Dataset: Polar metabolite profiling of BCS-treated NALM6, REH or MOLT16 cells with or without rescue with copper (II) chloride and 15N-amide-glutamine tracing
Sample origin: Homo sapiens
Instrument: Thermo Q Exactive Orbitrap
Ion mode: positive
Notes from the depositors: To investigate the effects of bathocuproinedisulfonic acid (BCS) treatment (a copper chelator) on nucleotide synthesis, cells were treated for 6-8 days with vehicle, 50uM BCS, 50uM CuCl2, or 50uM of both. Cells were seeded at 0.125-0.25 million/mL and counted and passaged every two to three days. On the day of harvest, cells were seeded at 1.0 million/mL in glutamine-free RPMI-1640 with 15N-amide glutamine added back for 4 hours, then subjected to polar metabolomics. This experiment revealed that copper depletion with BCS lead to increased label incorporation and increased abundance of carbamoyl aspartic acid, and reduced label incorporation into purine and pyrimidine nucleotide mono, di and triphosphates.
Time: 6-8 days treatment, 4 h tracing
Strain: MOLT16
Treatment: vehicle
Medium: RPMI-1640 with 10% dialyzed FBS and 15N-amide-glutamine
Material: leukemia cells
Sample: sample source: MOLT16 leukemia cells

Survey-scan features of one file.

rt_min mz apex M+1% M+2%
7.96 328.106 1.6e5 - -
7.96 123.100 1.3e5 - -
7.96 379.097 1.3e5 - -
7.96 334.075 1.2e5 - -
7.96 319.093 1.2e5 - -
7.96 326.047 8.2e4 - -
7.98 246.000 8.2e5 - -
7.98 168.077 6.1e5 - -
7.98 205.082 4.1e5 - -
7.98 171.040 3.7e5 - -
7.98 222.061 3.1e5 - -
7.98 311.107 2.8e5 - -
7.98 379.133 9.7e4 - -
7.98 198.089 8.9e4 - -
7.98 371.107 8.7e4 - -
8.00 403.097 6.6e5 17 -
8.00 347.107 4.8e5 - -
8.00 164.067 2.7e5 - -
8.00 146.081 1.8e5 - -
8.00 385.127 1.6e5 - -
8.00 232.031 1.3e5 - -
8.00 178.159 1.2e5 - -
8.00 424.107 1.1e5 - -
8.00 317.046 1.1e5 - -
8.00 174.059 1.0e5 - -
8.03 348.091 4.8e5 - -
8.03 188.056 2.5e5 - -
8.03 168.066 1.5e5 - -
8.03 360.091 9.7e4 - -
8.03 364.122 9.5e4 - -
8.03 344.096 9.4e4 - -
8.03 217.070 9.0e4 - -
8.03 404.129 8.7e4 - -
8.03 243.060 8.5e4 - -
8.05 525.147 7.2e5 26 -
8.05 261.107 5.6e5 - -
8.05 296.071 2.6e5 - -
8.05 370.073 2.1e5 - -
8.05 448.119 1.7e5 - -
8.05 346.086 1.4e5 - -
8.05 282.057 1.2e5 - -
8.05 163.080 1.1e5 - -
8.05 597.971 1.0e5 - -
8.05 220.101 1.0e5 - -
8.08 245.076 9.2e5 12 -
8.08 304.113 4.4e5 - -
8.08 286.102 3.4e5 - -
8.08 367.015 2.8e5 - -
8.08 74.024 1.8e5 - -
8.08 224.076 1.6e5 - -
8.08 386.048 1.2e5 - -
8.08 398.128 1.0e5 - -
8.08 175.090 9.3e4 - -
8.08 210.049 8.4e4 - -
8.08 302.097 7.9e4 - -
8.10 149.027 1.0e6 - -
8.10 417.113 4.3e5 - -
8.10 402.093 3.2e5 - -
8.10 810.129 3.2e5 - -
8.10 154.044 2.3e5 - -
8.10 426.986 2.1e5 - -
8.10 151.030 9.2e4 - -
8.10 520.105 8.7e4 - -
8.10 421.108 8.1e4 - -
8.13 307.039 4.3e5 - -
8.13 384.091 3.4e5 - -
8.13 422.031 3.2e5 - -
8.13 172.133 2.3e5 - -
8.13 247.128 1.8e5 - -
8.13 237.163 9.1e4 - -
8.15 230.065 7.4e5 - -
8.15 123.041 3.5e5 - -
8.15 112.039 2.8e5 - -
8.15 167.053 2.0e5 - -
8.15 278.026 1.7e5 - -
8.15 281.043 1.6e5 - -
8.15 229.062 1.4e5 - -
8.15 233.085 1.3e5 - -
8.15 346.123 1.1e5 - -
8.15 205.191 8.5e4 - -
8.18 149.035 7.7e5 - -
8.18 354.082 6.6e5 - -
8.18 375.082 5.5e5 25 -
8.18 295.112 4.7e5 - -
8.18 788.611 2.5e5 46 -
8.18 413.110 2.1e5 - -
8.18 374.086 2.0e5 - -
8.18 181.059 1.7e5 - -
8.18 241.022 1.6e5 - -
8.18 397.064 1.5e5 - -
8.18 416.128 1.2e5 - -
8.20 123.055 1.0e6 - -
8.20 204.064 7.7e5 - -
8.20 216.050 6.7e5 - -
8.20 243.047 5.6e5 - -
8.20 109.040 4.2e5 - -
8.20 186.053 4.0e5 - -
8.20 359.038 3.6e5 - -
8.20 221.065 2.2e5 - -
8.20 168.043 1.4e5 - -
